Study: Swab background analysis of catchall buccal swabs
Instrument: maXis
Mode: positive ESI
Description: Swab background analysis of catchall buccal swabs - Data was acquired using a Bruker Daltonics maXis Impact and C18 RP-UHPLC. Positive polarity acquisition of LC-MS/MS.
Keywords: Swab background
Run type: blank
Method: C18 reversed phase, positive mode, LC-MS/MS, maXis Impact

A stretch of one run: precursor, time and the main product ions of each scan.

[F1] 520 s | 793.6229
m/z        Height
---------------------
250.177    100
221.175    90
266.173    29
251.181    26
178.121    19
362.300    18
222.180    15
206.149    13
220.168    11
150.088    10
408.300    10
267.180    8
294.171    8
192.135    7
94.025     7
103.075    7
122.057    7
248.163    6
236.164    5
108.040    5
179.123    5
250.227    5

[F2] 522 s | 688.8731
m/z        Height
---------------------
103.075    100
147.103    55
151.085    35
129.074    28
281.050    28
299.061    24
147.049    23
345.185    22
145.066    20
173.096    20
104.077    18
225.042    18
191.073    15
239.141    15
301.058    15
685.362    15
671.327    15
686.936    14
267.002    14
177.039    12
263.118    12
300.063    12

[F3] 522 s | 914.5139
m/z        Height
---------------------
103.076    100
225.045    100
147.102    86
912.473    76
911.974    74
295.102    62
914.513    62
911.469    59
912.971    42
227.040    33
250.074    32
147.048    31
117.089    30
313.114    30
133.086    27
296.101    26
191.075    24
235.097    23
226.040    19
381.149    19
469.209    17
89.061     17

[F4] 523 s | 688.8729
m/z        Height
---------------------
103.075    100
195.110    21
151.085    16
225.039    16
299.059    16
129.071    14
147.101    13
685.355    12
173.099    12
191.132    11
345.187    11
149.044    10
163.060    9
133.088    8
301.057    8
686.350    8
281.244    8
209.068    8
285.007    8
324.204    8
147.049    7
237.080    7

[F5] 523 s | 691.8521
m/z        Height
---------------------
691.853    100
103.076    20
173.097    12
151.085    12
147.101    8
279.174    7
225.043    7
195.112    7
149.048    7
124.086    7
389.211    6
642.347    6
689.547    6
690.345    6
235.156    5
299.063    5
433.232    5
495.272    5
189.094    5
133.086    5
406.319    5
169.035    5

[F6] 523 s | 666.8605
m/z        Height
---------------------
103.076    100
147.101    37
151.083    23
664.920    21
237.083    20
525.204    20
299.062    19
664.418    18
451.254    16
664.658    15
647.555    14
167.058    14
433.235    14
477.262    13
203.126    13
325.084    13
597.301    12
145.067    12
175.060    12
189.093    12
666.859    12
191.072    12

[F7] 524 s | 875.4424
m/z        Height
---------------------
875.444    100
147.102    12
103.076    11
872.488    4
873.485    3
147.052    3
225.043    3
226.054    3
782.772    3
89.059     3
376.197    2
207.028    2
730.380    2
609.368    2
820.758    2
583.320    2
323.149    2
871.493    2
759.836    2
281.046    2
250.082    2
233.097    2

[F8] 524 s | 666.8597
m/z        Height
---------------------
103.075    100
299.061    44
151.083    33
147.102    33
281.048    26
389.216    24
147.047    20
225.043    18
433.239    17
451.252    17
149.045    16
145.066    16
173.098    15
233.123    15
160.087    14
477.264    14
189.094    14
325.087    13
345.190    13
129.072    13
664.913    12
191.130    11

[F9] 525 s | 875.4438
m/z        Height
---------------------
875.442    100
103.075    5
147.102    5
872.483    5
227.043    4
873.498    4
225.042    3
314.118    3
191.078    3
148.106    3
226.043    3
279.131    2
103.023    2
100.098    2
860.834    2
363.200    2
249.085    2
871.483    2
228.025    2
871.160    2
794.901    2
520.145    2

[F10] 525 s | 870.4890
m/z        Height
---------------------
868.448    100
867.951    97
870.488    95
103.076    93
867.440    59
225.045    58
147.101    43
868.950    41
295.102    36
133.083    31
227.044    26
249.078    24
207.033    24
177.113    24
147.045    23
191.127    19
226.043    16
117.090    14
177.041    14
237.083    13
148.050    13
307.141    13

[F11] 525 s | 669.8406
m/z        Height
---------------------
669.839    100
103.075    15
151.084    8
389.209    7
237.080    6
147.102    5
115.075    4
407.223    4
209.120    4
667.390    4
147.043    4
151.039    4
598.299    4
227.038    4
173.101    4
102.071    4
477.267    3
133.083    3
193.075    3
210.106    3
407.085    3

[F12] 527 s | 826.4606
m/z        Height
---------------------
826.459    100
103.075    85
147.102    71
225.043    69
295.103    41
147.047    34
207.033    34
313.115    29
191.073    25
133.087    20
249.077    20
296.106    20
255.090    17
207.086    17
226.043    16
824.425    15
104.078    14
251.112    14
263.116    13
235.101    12
117.091    11
237.082    11

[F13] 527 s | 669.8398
m/z        Height
---------------------
669.840    100
103.076    24
147.101    11
195.115    10
539.297    10
299.062    7
173.101    7
147.050    7
199.096    7
495.283    7
177.038    6
643.268    6
89.059     6
627.370    6
284.826    6
525.190    5
104.081    5
300.062    5
244.077    5
445.086    5
477.255    5
627.932    5

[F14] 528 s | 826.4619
m/z        Height
---------------------
103.075    100
147.101    95
826.461    90
225.043    86
823.921    52
824.421    43
295.101    35
147.047    29
823.416    29
207.034    26
133.087    26
219.086    23
191.076    21
824.918    19
159.102    19
237.075    17
145.069    17
235.100    16
223.061    15
313.110    14
207.082    14
115.074    14

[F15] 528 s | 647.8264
m/z        Height
---------------------
647.827    100
103.075    9
149.046    8
173.096    8
299.061    5
641.334    5
325.082    4
389.210    4
363.205    4
451.245    4
452.252    4
104.080    4
133.085    4
642.339    3
599.217    3
193.079    3
147.101    3
175.062    3
207.085    3
243.119    3
599.446    3
151.084    3

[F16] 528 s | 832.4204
m/z        Height
---------------------
832.421    100
103.075    21
147.103    17
495.276    12
207.089    9
407.226    9
359.025    8
249.080    8
192.074    8
828.456    7
451.257    6
147.042    6
830.423    6
828.969    6
115.076    6
280.907    6
257.144    6
163.100    6
300.063    6
148.068    5
285.820    5
102.069    5

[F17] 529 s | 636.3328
m/z        Height
---------------------
103.075    100
299.061    37
633.833    36
147.048    26
225.039    26
633.781    25
147.103    24
415.046    24
151.082    23
193.072    23
237.079    23
634.290    23
189.094    22
250.173    21
633.282    21
133.088    19
355.079    18
207.032    17
225.071    17
188.075    17
145.070    15
150.048    15

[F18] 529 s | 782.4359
m/z        Height
---------------------
103.076    100
225.043    95
782.436    82
147.101    44
207.034    39
147.046    33
295.101    23
191.075    21
237.080    20
313.112    20
226.043    19
133.085    18
207.086    18
281.104    14
159.102    13
297.100    12
249.080    11
208.031    11
177.113    10
89.062     10
255.094    10
219.084    10

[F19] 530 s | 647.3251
m/z        Height
---------------------
647.325    100
103.076    16
123.093    13
299.063    10
163.058    8
151.086    7
147.101    7
627.288    6
225.042    6
387.333    6
599.220    5
149.074    5
177.110    5
319.174    5
495.282    5
189.102    5
477.273    5
147.049    4
149.044    4
275.148    4
249.081    4
191.130    4

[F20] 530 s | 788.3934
m/z        Height
---------------------
788.393    100
103.076    4
786.426    4
147.102    3
148.106    3
163.061    2
225.044    2
226.042    2
785.432    2
239.077    2
647.316    2
235.021    2
407.230    2
695.793    2
699.296    2
207.033    2
218.974    1
144.079    1
194.124    1
104.081    1
387.158    1
627.358    1

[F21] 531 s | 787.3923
m/z        Height
---------------------
787.392    100
103.075    8
227.039    4
147.102    4
784.429    3
159.102    2
172.094    2
148.049    2
208.085    2
250.079    2
225.043    2
104.078    2
207.083    2
80.050     2
785.426    2
235.097    2
481.810    2
89.060     2
166.114    1
148.102    1
162.055    1
226.045    1

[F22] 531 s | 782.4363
m/z        Height
---------------------
103.075    100
225.043    68
782.435    54
147.101    52
295.101    25
237.076    24
147.050    22
227.043    21
296.105    20
226.042    19
191.072    17
313.115    16
115.077    16
281.105    15
219.088    14
159.104    14
780.516    13
250.079    12
227.022    11
279.129    11
252.110    11
207.031    11

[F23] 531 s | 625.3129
m/z        Height
---------------------
622.028    100
625.311    34
623.030    32
540.004    15
477.989    8
393.969    5
558.016    5
103.076    4
331.954    4
541.010    4
455.987    3
351.961    3
413.973    2
289.942    2
269.937    2
478.984    2
476.991    2
149.045    2
151.084    2
299.060    2
475.992    2
415.970    2

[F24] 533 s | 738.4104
m/z        Height
---------------------
225.044    100
103.076    81
738.412    77
237.079    69
147.103    55
147.048    29
226.043    27
295.104    25
207.032    23
115.075    20
313.115    20
104.078    19
191.075    19
251.111    17
255.092    15
227.036    15
249.082    15
296.102    14
263.114    14
235.101    13
89.061     12
133.086    12

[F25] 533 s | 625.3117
m/z        Height
---------------------
622.029    100
623.030    31
625.312    19
540.005    15
477.989    6
558.018    5
541.008    5
475.993    4
393.971    3
413.974    3
457.986    3
103.075    2
455.990    2
267.941    2
415.970    2
476.992    2
292.924    2
331.952    2
289.941    2
478.990    2
329.957    2
125.993    2

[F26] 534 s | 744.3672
m/z        Height
---------------------
744.369    100
103.075    3
225.041    2
147.048    2
148.106    2
117.090    2
285.011    2
229.019    2
133.088    2
184.886    2
742.364    2
266.174    2
295.103    2
741.428    2
193.070    2
149.088    2
222.077    2
742.424    1
137.074    1
136.960    1
476.236    1
663.315    1

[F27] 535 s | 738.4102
m/z        Height
---------------------
103.076    100
738.410    81
295.102    74
225.043    70
237.077    62
147.100    62
207.034    51
147.048    37
207.090    29
251.112    27
159.101    24
191.077    22
133.089    18
227.040    17
195.050    16
227.014    16
313.115    16
699.979    15
314.108    15
554.878    15
255.085    14
264.114    14

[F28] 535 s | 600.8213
m/z        Height
---------------------
103.075    100
299.065    72
225.042    33
147.102    30
149.046    29
281.050    27
300.062    25
175.064    20
345.184    20
597.304    19
237.078    18
167.055    17
433.245    17
243.120    16
407.224    16
188.094    15
181.070    15
363.203    15
191.072    14
598.528    14
89.058     14
251.061    14

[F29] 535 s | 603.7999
m/z        Height
---------------------
603.800    100
103.075    10
149.044    7
225.039    5
299.062    4
553.283    4
555.188    4
301.158    4
557.190    3
407.225    3
237.079    3
147.099    3
168.056    3
385.115    3
191.125    3
147.049    3
297.051    3
363.196    2
211.105    2
525.196    2
601.486    2
129.073    2

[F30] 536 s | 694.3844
m/z        Height
---------------------
225.043    100
103.075    95
147.103    64
694.384    61
295.105    35
226.043    33
237.078    32
207.035    27
281.104    24
191.073    22
124.088    21
227.041    21
313.112    17
327.132    17
325.133    16
255.091    16
208.033    16
251.109    15
247.166    14
133.087    13
249.082    13
147.047    13
